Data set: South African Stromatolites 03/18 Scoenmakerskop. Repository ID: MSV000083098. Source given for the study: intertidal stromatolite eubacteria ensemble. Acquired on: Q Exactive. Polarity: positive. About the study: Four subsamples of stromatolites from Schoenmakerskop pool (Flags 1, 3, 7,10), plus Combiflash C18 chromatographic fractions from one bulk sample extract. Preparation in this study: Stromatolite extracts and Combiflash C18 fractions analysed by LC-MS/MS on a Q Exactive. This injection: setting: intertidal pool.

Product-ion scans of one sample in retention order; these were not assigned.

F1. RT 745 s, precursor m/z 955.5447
[91.902,4]; [91.906,4]; [102.076,3]; [286.112,3]; [403.829,3]; [453.721,4]
[485.183,20]; [486.188,7]; [497.179,7]; [541.210,56]; [558.213,41]; [559.219,100]
[559.306,5]; [601.242,5]; [645.218,9]; [861.566,3]

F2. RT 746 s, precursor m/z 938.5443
[91.902,4]; [91.907,3]; [95.086,4]; [199.891,4]; [425.212,3]; [469.190,4]
[513.177,12]; [525.216,26]; [527.194,6]; [541.210,4]; [555.189,23]; [556.333,3]
[601.230,100]; [628.222,8]; [879.527,4]

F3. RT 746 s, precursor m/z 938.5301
[91.903,7]; [318.390,3]; [513.176,8]; [525.213,32]; [527.189,4]; [555.188,23]
[586.206,6]; [601.230,100]; [628.218,7]; [879.537,5]

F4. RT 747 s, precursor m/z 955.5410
[91.905,6]; [442.207,3]; [457.846,3]; [485.179,13]; [486.191,5]; [497.186,7]
[499.199,4]; [541.210,46]; [558.212,37]; [559.220,100]; [559.307,5]; [645.219,4]
[677.256,5]

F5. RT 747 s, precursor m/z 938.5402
[513.176,10]; [525.214,30]; [555.191,23]; [580.238,3]; [586.206,6]; [601.230,100]
[628.215,4]; [660.253,4]; [873.063,3]

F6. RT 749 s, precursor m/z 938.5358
[513.179,13]; [525.214,30]; [527.194,6]; [555.187,27]; [601.160,4]; [601.230,100]
[628.215,13]; [825.663,3]; [879.519,6]

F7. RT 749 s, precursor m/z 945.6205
[91.902,7]; [284.720,5]; [485.230,10]; [503.244,13]; [507.850,7]; [515.243,15]
[519.231,6]; [531.238,32]; [549.250,8]; [559.235,14]; [577.249,7]; [591.261,100]
[609.273,37]; [637.266,13]; [683.660,8]; [869.553,9]; [887.566,17]

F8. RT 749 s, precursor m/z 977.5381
[91.904,18]; [108.018,5]; [256.052,5]; [314.714,5]; [353.803,6]; [381.708,6]
[382.002,7]; [404.309,6]; [454.749,6]; [531.214,10]; [537.226,100]; [549.527,7]
[555.241,20]; [559.211,16]; [571.224,8]; [575.204,17]; [581.215,18]; [587.261,12]
[593.214,65]; [613.239,8]; [631.255,45]; [635.224,15]; [871.512,53]; [901.523,14]
[909.549,54]

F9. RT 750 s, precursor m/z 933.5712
[91.904,6]; [101.071,29]; [505.227,5]; [521.222,6]; [531.239,10]; [549.249,10]
[561.249,10]; [577.246,51]; [595.254,7]; [605.241,14]; [637.267,100]; [654.263,4]
[655.278,33]

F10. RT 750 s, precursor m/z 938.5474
[469.186,4]; [472.064,4]; [513.179,11]; [525.216,28]; [527.197,5]; [555.189,26]
[586.209,4]; [601.230,100]; [628.222,5]; [879.525,6]

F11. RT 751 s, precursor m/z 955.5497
[91.906,5]; [441.192,5]; [485.182,17]; [486.190,8]; [497.183,10]; [541.210,45]
[557.256,4]; [558.212,40]; [559.220,100]; [583.232,33]; [601.245,10]; [617.243,3]
[627.222,13]; [633.269,8]; [645.219,4]; [659.248,6]; [677.260,36]; [955.548,20]

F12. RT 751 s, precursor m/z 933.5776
[101.071,19]; [505.226,3]; [531.239,10]; [549.252,9]; [561.251,12]; [577.155,3]
[577.245,56]; [595.256,5]; [605.239,12]; [637.267,100]; [654.267,4]; [655.278,42]

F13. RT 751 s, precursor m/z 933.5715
[91.905,3]; [101.071,17]; [505.224,4]; [531.239,7]; [549.252,7]; [561.252,9]
[577.245,52]; [595.256,6]; [605.242,12]; [637.266,100]; [654.268,4]; [655.277,33]

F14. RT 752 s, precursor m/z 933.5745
[101.071,13]; [531.242,9]; [549.253,9]; [559.237,3]; [561.251,7]; [577.246,54]
[595.253,4]; [605.242,12]; [637.267,100]; [654.267,4]; [655.277,29]

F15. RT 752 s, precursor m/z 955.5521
[91.903,6]; [414.172,3]; [441.194,5]; [485.185,20]; [486.190,8]; [497.181,8]
[499.204,3]; [513.172,3]; [541.210,46]; [558.213,34]; [559.220,100]; [583.233,42]
[601.248,14]; [618.255,3]; [627.226,13]; [633.270,11]; [645.222,6]; [659.254,5]
[677.258,54]; [955.549,28]

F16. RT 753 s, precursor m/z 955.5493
[91.902,6]; [91.907,5]; [189.862,3]; [414.170,3]; [441.193,4]; [485.181,17]
[486.189,9]; [497.184,10]; [499.198,7]; [523.184,3]; [524.178,3]; [541.209,59]
[557.253,5]; [558.213,36]; [559.220,100]; [583.232,55]; [601.243,19]; [615.262,5]
[627.222,23]; [633.271,16]; [645.212,5]; [659.248,10]; [677.259,70]; [730.263,3]
[955.551,34]

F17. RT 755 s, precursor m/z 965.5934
[89.969,4]; [91.904,11]; [193.074,5]; [269.320,6]; [376.703,4]; [475.211,10]
[519.239,32]; [536.237,10]; [537.250,100]; [551.266,10]; [569.277,34]; [613.265,7]
[627.273,6]; [687.301,5]

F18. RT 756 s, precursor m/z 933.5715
[101.071,21]; [136.065,3]; [505.222,5]; [531.239,7]; [549.247,5]; [561.249,6]
[577.246,47]; [595.256,5]; [605.238,9]; [623.250,6]; [637.267,100]; [654.270,8]
[655.279,38]; [916.051,4]

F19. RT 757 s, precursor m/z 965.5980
[91.905,7]; [106.864,3]; [217.075,4]; [378.915,4]; [463.214,9]; [475.215,11]
[519.239,36]; [536.241,7]; [537.251,100]; [551.256,5]; [568.273,5]; [569.279,36]
[613.264,10]; [627.286,9]; [655.271,6]; [687.297,9]; [933.574,7]; [965.589,5]

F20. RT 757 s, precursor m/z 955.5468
[91.903,8]; [378.655,4]; [414.170,5]; [414.504,4]; [450.930,3]; [469.190,4]
[485.183,19]; [486.191,8]; [497.183,7]; [541.210,49]; [558.211,35]; [559.220,100]
[567.288,4]; [583.232,14]; [618.257,4]; [645.215,8]; [649.786,4]; [677.256,25]
[899.694,4]; [955.549,13]

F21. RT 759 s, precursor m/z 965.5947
[144.172,3]; [215.251,3]; [388.223,4]; [411.392,4]; [442.205,4]; [463.215,11]
[475.213,15]; [487.341,4]; [519.241,25]; [536.241,10]; [537.250,100]; [551.268,5]
[569.279,37]; [574.097,4]; [583.693,4]; [600.298,5]; [613.265,8]; [627.277,10]
[722.634,4]; [933.572,5]

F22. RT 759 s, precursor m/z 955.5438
[91.906,6]; [109.102,3]; [119.038,3]; [186.128,4]; [407.317,4]; [485.183,15]
[486.190,5]; [497.183,12]; [541.209,51]; [558.214,32]; [559.220,100]; [645.220,13]
[677.256,5]; [825.303,4]

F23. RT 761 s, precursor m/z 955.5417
[91.902,4]; [182.877,3]; [208.858,3]; [223.973,3]; [248.848,4]; [339.820,3]
[468.880,4]; [485.183,14]; [486.192,6]; [497.182,11]; [541.209,48]; [558.211,31]
[559.220,100]; [645.230,17]; [647.815,4]; [955.535,4]

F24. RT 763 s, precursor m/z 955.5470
[91.902,5]; [91.907,6]; [192.976,4]; [245.740,4]; [257.982,4]; [414.167,5]
[441.194,6]; [455.268,4]; [485.184,13]; [486.187,5]; [497.182,9]; [541.209,63]
[547.676,4]; [558.212,43]; [559.136,7]; [559.220,100]; [601.238,9]; [645.228,18]
[677.263,12]; [955.536,5]

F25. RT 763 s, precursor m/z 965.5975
[91.905,5]; [96.887,4]; [146.049,5]; [241.017,4]; [451.366,4]; [463.211,7]
[475.215,17]; [519.239,27]; [528.264,5]; [536.244,9]; [537.250,100]; [551.264,7]
[569.277,36]; [613.272,9]; [627.277,11]; [655.278,5]; [687.308,7]; [847.580,7]
[933.574,10]

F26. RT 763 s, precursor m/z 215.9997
[87.977,100]; [121.102,5]; [123.081,5]; [173.989,68]; [175.035,5]

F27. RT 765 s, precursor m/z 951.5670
[81.070,3]; [253.134,9]; [279.114,4]; [319.224,3]; [490.195,4]; [505.220,4]
[507.203,5]; [519.236,4]; [521.218,8]; [537.252,6]; [539.234,17]; [549.217,3]
[553.206,42]; [563.232,3]; [565.243,4]; [568.233,17]; [581.235,4]; [597.274,4]
[609.234,7]; [623.249,3]; [625.229,5]; [629.294,4]; [640.256,4]; [641.261,100]
[653.472,7]; [655.489,12]; [673.285,3]

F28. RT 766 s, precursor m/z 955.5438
[99.982,4]; [143.035,4]; [180.174,3]; [228.807,4]; [311.739,4]; [441.193,5]
[469.191,5]; [485.183,16]; [486.193,8]; [497.180,13]; [499.195,5]; [526.753,4]
[528.592,4]; [541.209,49]; [558.210,37]; [559.220,100]; [619.796,4]; [627.220,4]
[645.216,7]; [955.548,10]

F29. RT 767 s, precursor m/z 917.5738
[424.371,3]; [479.246,8]; [503.240,3]; [537.248,6]; [547.236,5]; [551.266,100]
[552.272,25]; [579.261,5]; [607.256,5]; [639.280,21]; [830.563,8]; [917.563,13]

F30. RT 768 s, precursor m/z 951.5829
[253.134,10]; [490.198,4]; [493.178,3]; [505.227,5]; [507.206,6]; [519.240,3]
[521.217,8]; [522.229,4]; [537.255,5]; [539.230,18]; [549.214,3]; [553.207,39]
[568.232,16]; [581.243,6]; [597.270,4]; [609.234,9]; [623.251,5]; [625.230,6]
[629.300,3]; [641.262,100]; [673.288,3]

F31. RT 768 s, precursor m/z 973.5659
[91.903,7]; [482.164,3]; [489.226,5]; [515.201,4]; [517.222,30]; [527.206,4]
[528.213,7]; [543.201,9]; [545.211,5]; [547.197,6]; [559.227,4]; [561.211,20]
[589.207,100]; [604.229,19]; [606.052,3]; [615.178,3]; [619.255,14]; [633.196,65]
[633.294,5]; [648.220,28]; [663.244,44]; [695.272,33]; [775.708,3]; [911.489,4]
[928.552,3]; [941.538,16]; [973.566,52]

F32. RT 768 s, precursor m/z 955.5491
[91.903,4]; [285.291,4]; [345.982,4]; [441.193,4]; [485.182,16]; [486.193,12]
[497.179,7]; [541.209,51]; [558.213,43]; [559.220,100]; [627.225,7]; [645.206,4]
[677.258,13]; [913.259,4]; [955.555,10]

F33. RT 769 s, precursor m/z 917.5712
[479.245,9]; [493.261,7]; [503.249,3]; [523.236,3]; [537.252,3]; [547.232,4]
[551.266,100]; [552.273,21]; [607.250,4]; [639.282,21]; [830.572,4]; [917.573,13]

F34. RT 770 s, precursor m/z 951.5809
[253.134,9]; [490.199,4]; [493.181,3]; [505.228,6]; [507.202,6]; [521.216,9]
[522.229,6]; [537.252,6]; [539.230,20]; [549.213,4]; [553.207,37]; [565.249,4]
[567.226,3]; [568.233,15]; [581.240,7]; [597.272,5]; [609.236,10]; [623.251,6]
[625.230,6]; [629.295,3]; [641.261,100]

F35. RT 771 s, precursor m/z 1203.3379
[91.058,74]; [91.905,8]; [114.074,7]; [149.045,17]; [167.056,58]; [221.085,15]
[225.043,41]; [226.043,11]; [227.023,11]; [239.096,73]; [240.096,23]; [268.979,6]
[281.051,11]; [285.010,20]; [286.011,7]; [295.103,7]; [299.062,100]; [300.062,22]
[342.999,7]; [344.977,12]; [355.071,43]; [356.072,16]; [359.029,54]; [360.029,22]
[415.038,9]; [429.086,20]; [430.091,10]; [503.108,7]

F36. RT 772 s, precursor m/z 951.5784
[253.133,6]; [374.259,3]; [465.198,3]; [490.193,6]; [493.188,3]; [505.229,4]
[507.198,5]; [521.219,7]; [522.227,6]; [537.248,5]; [539.233,16]; [549.210,3]
[553.205,32]; [568.231,13]; [581.243,7]; [597.267,6]; [609.234,7]; [623.252,7]
[629.297,4]; [640.253,4]; [641.261,100]; [641.369,5]; [655.496,5]; [673.291,4]
[724.917,3]

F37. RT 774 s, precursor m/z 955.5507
[99.925,3]; [118.047,4]; [329.366,4]; [469.187,6]; [485.182,15]; [497.185,12]
[541.208,51]; [558.212,41]; [559.220,100]; [627.222,9]; [677.259,36]; [822.527,4]
[873.676,4]; [955.553,14]

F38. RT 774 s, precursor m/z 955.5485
[91.903,7]; [362.656,4]; [485.182,19]; [486.192,4]; [497.181,11]; [541.209,47]
[558.210,33]; [559.219,100]; [627.225,7]; [633.269,4]; [640.083,4]; [677.259,27]
[855.556,4]; [873.680,9]; [955.560,17]

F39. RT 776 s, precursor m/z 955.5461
[91.904,7]; [194.807,3]; [377.199,3]; [485.183,17]; [486.192,9]; [497.183,8]
[541.208,47]; [558.210,36]; [559.220,100]; [633.604,3]; [677.254,8]; [873.676,5]

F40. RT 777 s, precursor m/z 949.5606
[83.086,6]; [92.112,4]; [121.102,5]; [185.782,4]; [205.887,6]; [225.139,6]
[475.215,7]; [489.235,8]; [490.245,6]; [493.225,7]; [510.549,6]; [515.213,6]
[516.217,8]; [517.222,17]; [533.218,15]; [535.048,5]; [535.233,10]; [537.219,6]
[549.252,7]; [575.227,7]; [579.220,11]; [593.239,17]; [594.250,15]; [621.235,100]
[639.244,10]; [653.265,33]; [899.525,7]

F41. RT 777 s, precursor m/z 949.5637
[83.086,6]; [90.079,4]; [91.905,7]; [225.139,7]; [277.713,4]; [298.901,5]
[489.228,7]; [505.349,5]; [507.237,4]; [515.206,7]; [516.215,9]; [517.223,18]
[519.204,6]; [533.218,12]; [534.230,6]; [535.234,7]; [549.251,5]; [561.212,7]
[579.226,11]; [593.239,22]; [594.247,16]; [621.235,100]; [639.241,6]; [653.260,31]
[671.266,6]; [813.539,6]; [835.637,5]; [869.119,4]

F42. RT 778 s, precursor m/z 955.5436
[91.902,6]; [91.907,4]; [160.136,3]; [293.322,4]; [341.181,3]; [441.192,5]
[485.182,14]; [486.191,7]; [497.183,6]; [499.201,6]; [541.208,48]; [558.212,40]
[559.219,100]; [760.532,4]; [785.559,4]; [813.298,4]

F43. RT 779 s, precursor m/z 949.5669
[83.086,4]; [225.140,4]; [269.129,4]; [489.232,7]; [490.236,5]; [507.237,4]
[515.207,6]; [516.218,9]; [517.223,16]; [519.202,4]; [533.219,17]; [534.227,5]
[535.235,11]; [537.215,4]; [549.247,5]; [561.212,7]; [565.245,5]; [566.251,4]
[575.230,4]; [577.245,3]; [579.225,11]; [593.241,19]; [594.247,13]; [621.235,100]
[639.245,3]; [653.262,31]; [813.533,3]; [899.532,6]

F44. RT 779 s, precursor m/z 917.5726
[479.245,6]; [537.252,4]; [551.265,100]; [552.273,24]; [579.261,4]; [607.259,4]
[639.283,18]; [885.539,4]; [917.577,10]

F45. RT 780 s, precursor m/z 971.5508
[91.903,10]; [513.224,9]; [517.224,12]; [530.189,53]; [539.206,12]; [541.219,10]
[557.217,15]; [561.208,9]; [571.231,11]; [573.244,9]; [575.225,10]; [584.204,18]
[585.212,15]; [588.236,9]; [599.225,13]; [616.233,9]; [617.236,55]; [621.234,7]
[631.253,34]; [633.231,17]; [634.241,9]; [643.217,100]; [649.264,69]; [661.230,13]
[675.244,78]; [693.254,48]; [953.542,40]; [971.550,42]

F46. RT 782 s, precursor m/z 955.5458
[76.873,3]; [157.167,4]; [255.861,3]; [319.886,4]; [441.189,4]; [469.187,7]
[485.181,17]; [486.191,10]; [497.182,11]; [541.208,59]; [558.212,37]; [559.220,100]
[671.416,4]; [807.365,4]; [868.557,4]; [873.678,5]; [955.551,9]

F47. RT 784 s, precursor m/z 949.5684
[97.101,3]; [225.139,5]; [237.139,3]; [269.129,3]; [489.232,6]; [490.240,4]
[515.209,5]; [516.216,8]; [517.224,16]; [519.201,5]; [533.218,15]; [534.225,5]
[535.233,10]; [549.250,6]; [561.213,6]; [565.244,6]; [566.252,3]; [575.231,4]
[579.225,8]; [593.239,17]; [594.247,13]; [611.250,3]; [621.235,100]; [653.262,31]
[813.535,3]; [899.529,6]

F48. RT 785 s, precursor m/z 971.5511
[91.905,14]; [513.226,10]; [517.224,15]; [530.190,58]; [539.206,17]; [555.238,8]
[557.220,13]; [561.213,10]; [571.228,15]; [573.244,10]; [575.227,13]; [584.203,14]
[585.208,23]; [599.227,10]; [601.203,12]; [617.236,52]; [631.256,24]; [633.231,12]
[634.242,10]; [643.218,100]; [644.224,8]; [649.264,63]; [661.228,15]; [675.241,77]
[692.245,11]; [693.255,38]; [953.541,42]; [971.555,47]

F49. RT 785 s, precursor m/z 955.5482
[157.038,4]; [337.112,4]; [377.252,4]; [441.196,6]; [442.912,4]; [458.190,5]
[485.183,15]; [486.191,8]; [497.182,9]; [541.208,50]; [558.213,38]; [559.219,100]
[559.305,5]; [645.214,6]; [955.551,10]

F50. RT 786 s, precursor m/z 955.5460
[91.902,5]; [91.907,4]; [180.820,3]; [181.872,3]; [441.189,4]; [469.187,4]
[485.180,15]; [486.192,5]; [488.288,4]; [497.184,13]; [541.208,54]; [550.326,4]
[558.212,31]; [559.136,6]; [559.219,100]; [645.205,4]; [658.489,4]; [873.688,4]
[955.560,8]

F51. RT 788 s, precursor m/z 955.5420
[104.883,4]; [117.998,4]; [145.147,4]; [375.789,4]; [446.773,4]; [485.183,19]
[486.190,7]; [497.185,11]; [541.209,51]; [558.211,39]; [559.220,100]; [645.205,5]
[671.707,4]; [836.686,4]
